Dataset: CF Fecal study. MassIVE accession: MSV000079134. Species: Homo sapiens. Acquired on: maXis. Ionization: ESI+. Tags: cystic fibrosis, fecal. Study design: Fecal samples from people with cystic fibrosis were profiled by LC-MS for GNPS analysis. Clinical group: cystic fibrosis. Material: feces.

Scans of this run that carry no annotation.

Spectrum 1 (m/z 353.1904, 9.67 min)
353.1901 (999), 337.1777 (119), 336.1821 (138)
335.1780 (378), 265.0972 (96), 203.0284 (59)
201.0646 (71), 201.0414 (77), 200.0597 (112)
199.0536 (157), 198.0470 (228), 197.0410 (54)
187.0170 (59), 185.0384 (61), 183.0249 (71)
173.0000 (63), 160.0083 (61), 158.9982 (62)
152.0065 (133), 150.0124 (124), 149.0013 (67)
135.1150 (58)

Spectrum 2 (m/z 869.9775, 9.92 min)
862.3329 (48), 861.6140 (53), 861.3304 (114)
860.6073 (116), 698.5515 (52), 569.2200 (53)
554.5101 (62), 537.5062 (111), 536.5008 (180)
518.4915 (130), 512.1971 (117), 506.4924 (43)
366.1393 (310), 350.1459 (159), 265.2733 (67)
264.2685 (276), 205.0899 (67), 204.0868 (999)
186.0764 (246), 168.0649 (126), 138.0555 (106)
126.0552 (101)

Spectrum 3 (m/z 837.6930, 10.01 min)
497.3874 (78), 496.3821 (302), 495.3805 (853)
367.3087 (50), 366.3054 (241), 365.3024 (999)
363.2865 (155), 184.0742 (36)

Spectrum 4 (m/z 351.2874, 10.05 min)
351.2874 (999), 349.1828 (45)

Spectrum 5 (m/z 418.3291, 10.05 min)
418.3272 (999), 191.1059 (104), 177.0903 (231)
163.0759 (43), 149.0974 (41), 137.0593 (151)

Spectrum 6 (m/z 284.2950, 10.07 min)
284.2949 (999), 167.1398 (37)

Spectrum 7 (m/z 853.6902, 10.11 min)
497.3848 (69), 496.3843 (410), 495.3810 (999)
382.2998 (34), 381.2969 (145)

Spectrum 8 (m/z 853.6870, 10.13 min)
497.3875 (54), 496.3828 (347), 495.3807 (999)
382.2990 (43), 381.2976 (143), 378.3049 (31)
377.3042 (82), 377.2686 (36), 138.0534 (50)

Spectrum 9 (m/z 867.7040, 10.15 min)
497.3884 (62), 496.3834 (309), 495.3818 (999)
396.3159 (118), 395.3135 (413)

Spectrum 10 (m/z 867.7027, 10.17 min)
556.5298 (31), 512.1918 (37), 497.3883 (81)
496.3837 (463), 495.3821 (999), 396.3188 (96)
396.2824 (55), 395.3125 (517), 395.2792 (161)
264.2679 (37), 204.0873 (78)

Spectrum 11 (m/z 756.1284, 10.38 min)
754.5330 (155), 642.3831 (84), 377.2079 (128)
339.2839 (69), 308.2985 (63), 286.3119 (190)
284.1473 (62), 272.1715 (55), 264.2795 (59)
256.1444 (57), 215.1410 (75), 207.1060 (62)
204.0820 (99), 185.0752 (70), 184.0737 (999)
163.0716 (86), 142.1240 (56)

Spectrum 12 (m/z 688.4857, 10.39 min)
653.5165 (113), 636.5066 (108), 635.5056 (183)
561.3667 (85), 407.3006 (85), 391.2889 (138)
373.2730 (228), 356.2654 (301), 355.2641 (999)
353.2480 (94), 349.2533 (113), 319.2379 (90)
281.2448 (114), 273.1848 (105), 270.7121 (75)
244.1656 (110), 215.1401 (143), 204.1516 (107)
186.1211 (108), 181.1183 (89), 175.1351 (108)
117.0918 (78)

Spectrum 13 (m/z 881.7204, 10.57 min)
497.3890 (58), 496.3848 (374), 495.3818 (999)
410.3318 (127), 409.3294 (432)

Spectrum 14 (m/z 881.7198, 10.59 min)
497.3877 (71), 496.3851 (340), 495.3816 (999)
410.3320 (125), 409.3286 (423)

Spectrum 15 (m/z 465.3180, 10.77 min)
465.3181 (999), 463.3019 (78), 427.2116 (60)
242.2840 (45), 113.0615 (82)

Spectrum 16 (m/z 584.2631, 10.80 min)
584.2637 (215), 300.1435 (172), 299.1399 (999)
287.1329 (36), 286.1316 (100), 284.1142 (37)
271.1432 (41), 271.1083 (38), 227.1184 (37)

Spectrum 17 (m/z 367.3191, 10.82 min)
367.3185 (999), 151.0729 (25)

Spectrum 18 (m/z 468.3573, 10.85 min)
468.3570 (999), 466.5361 (381), 466.2996 (62)
429.1678 (47), 403.2287 (61), 402.2290 (42)
186.0695 (66), 166.0948 (45), 165.0922 (63)

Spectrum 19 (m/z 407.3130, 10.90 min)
407.3124 (999), 405.3260 (137), 405.2952 (104)
360.3255 (74), 336.2526 (55), 167.0704 (106)
155.0111 (125), 107.0474 (138)

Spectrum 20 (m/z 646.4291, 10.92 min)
646.4295 (999), 644.4637 (56), 643.4745 (59)
631.6180 (78), 630.6189 (170), 587.4139 (55)
586.4159 (104), 475.2954 (45), 474.2835 (76)
422.1690 (79), 414.2932 (63), 362.1588 (69)
283.1179 (54), 282.2836 (121), 280.1555 (180)
264.2680 (283), 262.1465 (45), 252.2689 (47)
235.1491 (54), 234.1500 (254), 207.1395 (118)
176.1425 (68)

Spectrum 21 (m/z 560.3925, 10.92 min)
560.3936 (999), 448.2677 (185), 414.3042 (48)
391.2115 (46), 369.2287 (61), 355.1767 (63)
336.1391 (84), 236.1278 (112), 208.1384 (76)
197.0808 (155), 182.1239 (58), 181.1244 (122)
168.0364 (94), 151.0741 (89), 105.0719 (62)

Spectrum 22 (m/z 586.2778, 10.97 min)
586.2790 (370), 584.2609 (112), 302.1585 (187)
301.1553 (822), 300.1442 (238), 299.1398 (999)
289.1503 (43), 288.1488 (157), 287.1367 (54)
286.1316 (172), 273.1583 (49), 271.1359 (49)
241.1259 (34), 211.0873 (46)

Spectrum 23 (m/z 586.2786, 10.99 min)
586.2805 (277), 584.2608 (133), 302.1597 (144)
301.1538 (897), 300.1436 (224), 299.1399 (999)
289.1477 (65), 288.1466 (211), 286.1306 (117)
273.1590 (60), 271.1461 (55), 271.1097 (32)
227.1199 (40), 149.1302 (35)

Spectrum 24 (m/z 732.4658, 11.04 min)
732.4639 (569), 730.5357 (340), 694.5345 (82)
612.4195 (62), 560.3218 (112), 558.2981 (61)
413.2970 (74), 412.2798 (109), 405.2898 (68)
349.1692 (55), 337.2449 (57), 324.1777 (74)
313.2750 (56), 306.1635 (73), 288.1626 (60)
246.1581 (61), 214.1629 (80), 204.1538 (75)
186.0771 (61), 185.0778 (149), 184.0744 (999)
166.1269 (62)

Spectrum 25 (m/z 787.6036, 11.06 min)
544.4885 (42), 406.3007 (185), 405.2977 (999)
335.2640 (40), 318.2491 (30), 317.2457 (66)
184.0741 (194)

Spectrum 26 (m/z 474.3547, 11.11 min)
474.3560 (999), 413.2640 (41), 151.0746 (31)

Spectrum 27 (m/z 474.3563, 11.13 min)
474.3557 (999), 249.9585 (135), 207.1009 (48)
201.0745 (60)

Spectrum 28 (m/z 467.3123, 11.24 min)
467.3124 (999), 208.0648 (48), 173.0534 (61)
149.1333 (36), 133.0861 (41)

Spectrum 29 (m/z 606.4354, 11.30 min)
606.4360 (999), 603.5140 (85), 590.5397 (61)
435.2936 (68), 434.2898 (100), 364.1732 (117)
337.1817 (106), 336.1824 (111), 322.1685 (119)
313.2755 (150), 305.2464 (60), 277.1605 (80)
276.1610 (349), 266.2817 (89), 258.1504 (346)
245.2323 (65), 235.1322 (126), 217.1220 (215)
190.1223 (133), 149.0958 (66), 109.0999 (70)
97.1025 (66)

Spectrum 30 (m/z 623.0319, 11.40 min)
623.0297 (999), 621.5026 (521), 619.5112 (167)
605.6058 (200), 604.5978 (506), 558.0182 (347)
540.0061 (799), 477.9879 (483), 475.9932 (382)
455.9828 (272), 413.9785 (183), 393.9712 (438)
391.9747 (170), 351.9549 (149), 331.9509 (202)
329.9570 (158), 311.9474 (227), 289.9454 (174)
274.9311 (148), 265.2741 (169), 264.2690 (473)
119.0879 (168)

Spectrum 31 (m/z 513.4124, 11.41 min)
513.4119 (999), 511.5648 (69), 510.5617 (143)
510.3964 (39), 469.3119 (29)

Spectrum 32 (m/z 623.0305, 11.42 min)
623.0337 (366), 621.5066 (999), 619.5186 (120)
605.6066 (143), 604.6058 (243), 558.0157 (266)
540.0035 (320), 477.9876 (160), 475.9921 (159)
455.9903 (103), 393.9709 (258), 341.3018 (113)
340.2527 (98), 339.2532 (300), 331.9535 (106)
313.2669 (102), 269.9326 (101), 265.2707 (150)
264.2690 (398), 252.2700 (118), 135.1168 (98)
111.1148 (101)

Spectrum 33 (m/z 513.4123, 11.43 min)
513.4122 (999), 511.5629 (155), 510.5602 (258)
282.3122 (43), 142.9357 (64)

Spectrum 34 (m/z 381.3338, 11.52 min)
381.3343 (999), 297.2797 (138), 265.2496 (145)
247.2435 (47), 135.1148 (88)

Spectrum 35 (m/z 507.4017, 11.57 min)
507.4010 (999), 505.3797 (37), 504.5096 (37)
335.2561 (52), 282.3145 (40), 264.2686 (39)
256.2681 (36), 215.1706 (36)

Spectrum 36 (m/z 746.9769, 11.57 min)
746.9769 (999), 745.0026 (123), 744.5022 (284)
738.4653 (149), 736.4879 (123), 719.7310 (125)
463.2445 (140), 435.2333 (127), 293.1377 (259)
249.1129 (280), 221.1363 (185), 188.1003 (164)
184.0717 (241), 177.1125 (324), 175.0959 (191)
166.0892 (312), 165.0914 (582), 149.0964 (254)
145.0480 (124), 144.0754 (261), 133.0862 (408)
115.0742 (127)

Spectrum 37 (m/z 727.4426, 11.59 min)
727.4388 (999), 725.4620 (218), 724.9684 (305)
716.4397 (45), 613.3418 (39), 511.3857 (42)
412.2845 (78), 313.2722 (82), 293.1368 (71)
287.1910 (51), 265.1046 (53), 249.1101 (43)
221.1475 (45), 193.1243 (40), 188.1024 (52)
184.0746 (337), 175.1128 (45), 166.0902 (104)
165.0912 (198), 149.0961 (92), 144.0783 (89)
133.0848 (180)

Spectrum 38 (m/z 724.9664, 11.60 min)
724.9625 (999), 722.5026 (624), 721.5959 (258)
714.4676 (152), 320.1839 (275), 313.2735 (150)
294.1434 (216), 293.1395 (479), 249.1131 (976)
221.1384 (177), 210.1225 (144), 188.1022 (304)
184.0754 (323), 178.1138 (308), 177.1122 (314)
175.1061 (194), 166.0912 (339), 165.0901 (585)
153.0898 (210), 149.0963 (333), 144.0768 (893)
133.0853 (468)

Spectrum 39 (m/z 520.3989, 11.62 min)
520.3992 (999), 518.4302 (88), 517.4179 (175)
503.3243 (40), 296.1487 (111), 279.1399 (45)
278.1397 (136), 270.2801 (89), 251.1484 (94)
250.1438 (321), 232.1352 (98), 209.1133 (71)
208.1339 (67), 191.1083 (87), 190.1189 (131)
163.1105 (62), 149.0970 (151), 136.0857 (49)

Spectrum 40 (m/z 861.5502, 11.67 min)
750.4296 (179), 749.4254 (416), 732.4182 (130)
731.4115 (264), 694.3629 (292), 693.3604 (503)
675.3528 (180), 638.3068 (198), 637.2993 (388)
583.3625 (162), 581.2394 (154), 563.2289 (158)
528.3044 (271), 527.3008 (961), 472.2405 (251)
471.2387 (999), 416.1779 (213), 415.1747 (801)
267.1223 (144), 264.2681 (215), 219.1744 (241)
163.1118 (282)

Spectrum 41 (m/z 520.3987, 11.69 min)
520.3983 (999), 518.4303 (64), 517.4227 (76)
408.2742 (50), 296.1458 (115), 279.1526 (51)
278.1397 (282), 270.3231 (58), 251.1465 (119)
250.1442 (599), 232.1303 (48), 209.1199 (67)
208.1367 (62), 191.1041 (249), 190.1234 (185)
181.1236 (36), 163.1131 (74), 150.0959 (33)
149.0993 (98)

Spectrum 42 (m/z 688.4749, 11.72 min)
688.4738 (999), 686.4557 (228), 629.4542 (115)
628.4581 (118), 576.3484 (97), 517.3281 (83)
516.3281 (86), 497.3062 (81), 404.2038 (190)
371.2563 (79), 355.2621 (209), 325.2747 (116)
308.1503 (135), 290.1368 (74), 282.2788 (111)
280.1533 (78), 269.1017 (201), 262.1420 (79)
252.1010 (104), 251.0890 (181), 216.1366 (78)
205.0853 (78)

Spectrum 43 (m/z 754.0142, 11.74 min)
752.4899 (57), 751.5206 (52), 417.2450 (53)
409.2404 (77), 408.2423 (66), 352.1737 (59)
334.1687 (113), 203.1252 (125), 184.0731 (999)
149.0987 (69), 144.0793 (148)

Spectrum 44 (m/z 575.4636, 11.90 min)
575.4625 (999), 573.4868 (91), 573.4416 (79)
573.3681 (56), 560.5046 (35), 536.5665 (40)
321.2349 (134)

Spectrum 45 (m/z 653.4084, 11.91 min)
653.4072 (999), 651.7623 (630), 651.4211 (495)
648.3591 (263), 647.7338 (354), 645.7468 (211)
625.3463 (226), 604.3290 (211), 557.4204 (245)
514.3980 (226), 367.8711 (201), 293.1382 (378)
249.1113 (443), 221.1376 (324), 210.1152 (248)
188.1043 (282), 177.1136 (610), 166.0886 (296)
163.1112 (220), 149.0961 (706), 144.0768 (467)
133.0875 (446)

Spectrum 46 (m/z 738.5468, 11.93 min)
738.5468 (999), 736.5123 (63), 736.4614 (55)
735.5231 (48), 735.4391 (42), 734.5322 (53)
513.3794 (44), 337.2749 (135), 313.2756 (60)
306.2780 (122), 203.1290 (41), 184.0735 (49)

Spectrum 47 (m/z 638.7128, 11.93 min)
638.7120 (999), 637.0653 (189), 636.7215 (327)
633.3711 (202), 633.0334 (152), 632.7028 (159)
544.2773 (143), 514.3806 (203), 513.3756 (423)
488.5723 (161), 309.1554 (160), 293.1298 (319)
254.1350 (161), 249.1039 (410), 221.1312 (205)
210.1094 (153), 188.0969 (245), 177.1065 (338)
166.0842 (318), 149.0916 (837), 144.0713 (789)
133.0831 (304)

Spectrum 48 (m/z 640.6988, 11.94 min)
640.6979 (890), 639.0472 (342), 638.7108 (999)
638.3763 (605), 633.3676 (159), 632.7006 (187)
626.3248 (177), 625.3177 (180), 603.8090 (171)
560.2868 (171), 557.4055 (168), 513.3750 (431)
488.5746 (190), 293.1265 (413), 249.1019 (415)
232.1237 (162), 188.0963 (313), 177.1062 (163)
166.0854 (263), 149.0906 (564), 144.0727 (386)
133.0821 (226)

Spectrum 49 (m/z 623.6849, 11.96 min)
623.6894 (231), 621.9903 (999), 618.6794 (135)
618.3397 (165), 609.2496 (149), 604.2883 (121)
603.2892 (169), 539.9750 (162), 513.3646 (310)
293.1224 (251), 268.2845 (129), 249.0974 (291)
221.1245 (140), 210.1006 (142), 188.0908 (202)
177.1024 (179), 166.0775 (225), 149.0873 (333)
146.0558 (138), 144.0685 (145), 133.0773 (182)
99.0364 (233)

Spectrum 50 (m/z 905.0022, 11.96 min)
905.0026 (999), 903.0258 (332), 902.5247 (474)
902.0230 (408), 900.5470 (23), 558.3884 (66)
557.3853 (98), 514.3646 (32), 513.3613 (90)
293.1194 (64), 273.0960 (21), 254.1241 (22)
249.0987 (59), 221.1259 (29), 210.1042 (39)
188.0918 (76), 177.1004 (72), 166.0802 (100)
149.0867 (73), 144.0681 (100), 133.0773 (84)
99.0373 (23)

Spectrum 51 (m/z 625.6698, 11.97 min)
625.6702 (999), 624.0136 (448), 623.6856 (408)
622.3597 (147), 621.9911 (196), 618.3375 (170)
604.2919 (169), 557.3781 (257), 529.5783 (156)
514.3625 (235), 513.3599 (243), 323.8272 (229)
293.1199 (376), 250.1010 (146), 249.0960 (336)
210.1064 (168), 188.0952 (261), 177.1002 (215)
150.0880 (149), 149.0865 (510), 146.0561 (169)
133.0776 (180)

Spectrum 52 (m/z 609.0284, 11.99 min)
609.0280 (563), 603.6887 (375), 582.3002 (302)
581.2973 (636), 514.5899 (310), 514.3809 (568)
513.3766 (999), 459.5613 (409), 459.2267 (380)
368.1982 (312), 309.1611 (297), 293.1310 (950)
283.1688 (360), 249.1048 (971), 235.7854 (439)
210.1100 (378), 177.1083 (312), 166.0858 (733)
149.0910 (730), 146.0608 (319), 144.0734 (597)
133.0828 (818)

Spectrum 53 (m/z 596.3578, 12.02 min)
596.3574 (999), 581.3102 (249), 560.3115 (287)
538.2903 (197), 516.2770 (215), 513.3929 (188)
499.9283 (332), 353.1935 (188), 324.1849 (172)
323.8454 (273), 299.2584 (204), 298.1773 (174)
294.1391 (180), 293.1401 (438), 265.1432 (223)
254.1402 (336), 249.1121 (421), 210.1127 (268)
166.0904 (296), 149.0975 (318), 144.0761 (514)
133.0876 (338)

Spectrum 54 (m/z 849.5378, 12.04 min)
849.5399 (918), 847.5627 (254), 847.0634 (241)
846.5021 (363), 634.8490 (349), 634.3468 (325)
631.8709 (211), 558.4214 (454), 557.4198 (861)
513.3950 (418), 293.1419 (266), 273.1149 (202)
249.1115 (447), 233.1016 (203), 221.1387 (255)
188.1035 (338), 177.1130 (538), 166.0903 (534)
150.0993 (248), 149.0964 (999), 144.0769 (450)
133.0871 (722)

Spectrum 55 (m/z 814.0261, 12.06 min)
814.0272 (999), 812.0485 (231), 811.5469 (203)
806.0090 (35), 558.4236 (77), 557.4214 (165)
514.3967 (67), 513.3947 (125), 294.1419 (36)
293.1398 (118), 250.1160 (38), 249.1143 (141)
247.0985 (39), 221.1404 (48), 210.1160 (41)
188.1030 (83), 177.1130 (120), 166.0907 (122)
149.0969 (244), 144.0775 (147), 133.0873 (153)
99.0439 (41)

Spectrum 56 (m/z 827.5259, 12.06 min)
827.5284 (927), 825.5498 (375), 825.0452 (451)
612.8379 (325), 612.3339 (435), 610.3580 (200)
609.8595 (283), 558.4235 (305), 557.4197 (929)
514.3983 (195), 513.3945 (678), 293.1372 (545)
249.1120 (400), 221.1371 (396), 188.1038 (301)
177.1121 (999), 166.0909 (591), 163.1114 (211)
149.0966 (817), 144.0773 (651), 133.0860 (850)
99.0440 (186)

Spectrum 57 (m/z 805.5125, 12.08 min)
805.5101 (678), 803.5348 (488), 803.0339 (399)
590.8270 (233), 590.3210 (479), 587.8400 (306)
558.4247 (361), 557.4188 (999), 514.3936 (346)
513.3944 (606), 293.1379 (320), 254.1428 (217)
249.1124 (306), 232.1281 (202), 221.1391 (226)
188.1044 (256), 177.1128 (544), 166.0906 (492)
149.0964 (721), 144.0776 (767), 133.0866 (766)
99.0433 (204)

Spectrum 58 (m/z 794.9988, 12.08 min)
794.9948 (999), 793.0157 (298), 792.5154 (613)
792.0139 (478), 579.3309 (33), 558.4247 (41)
557.4209 (83), 514.3964 (26), 513.3942 (75)
294.1403 (21), 293.1385 (63), 249.1134 (47)
188.1037 (38), 177.1125 (61), 166.0903 (57)
149.0966 (116), 144.0771 (69), 133.0861 (57)
99.0442 (23)

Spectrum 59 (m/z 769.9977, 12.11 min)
769.9986 (999), 768.0247 (136), 767.5202 (179)
761.9886 (29), 761.4830 (33), 558.4227 (54)
557.4199 (131), 557.3149 (33), 514.3961 (40)
513.3931 (104), 293.1381 (144), 265.1660 (39)
249.1128 (104), 247.0960 (32), 221.1385 (64)
188.1033 (52), 177.1125 (160), 166.0896 (136)
163.1126 (39), 149.0958 (245), 144.0775 (91)
133.0859 (125)

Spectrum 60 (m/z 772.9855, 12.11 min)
772.9799 (999), 771.0035 (162), 770.5014 (438)
769.9984 (326), 761.9858 (14), 761.4874 (15)
558.4220 (27), 557.4199 (61), 557.3152 (21)
514.3946 (19), 513.3940 (43), 293.1390 (40)
249.1125 (45), 247.0977 (17), 221.1389 (22)
188.1026 (22), 177.1129 (40), 166.0906 (49)
149.0961 (99), 144.0772 (46), 133.0857 (51)
99.0440 (16)
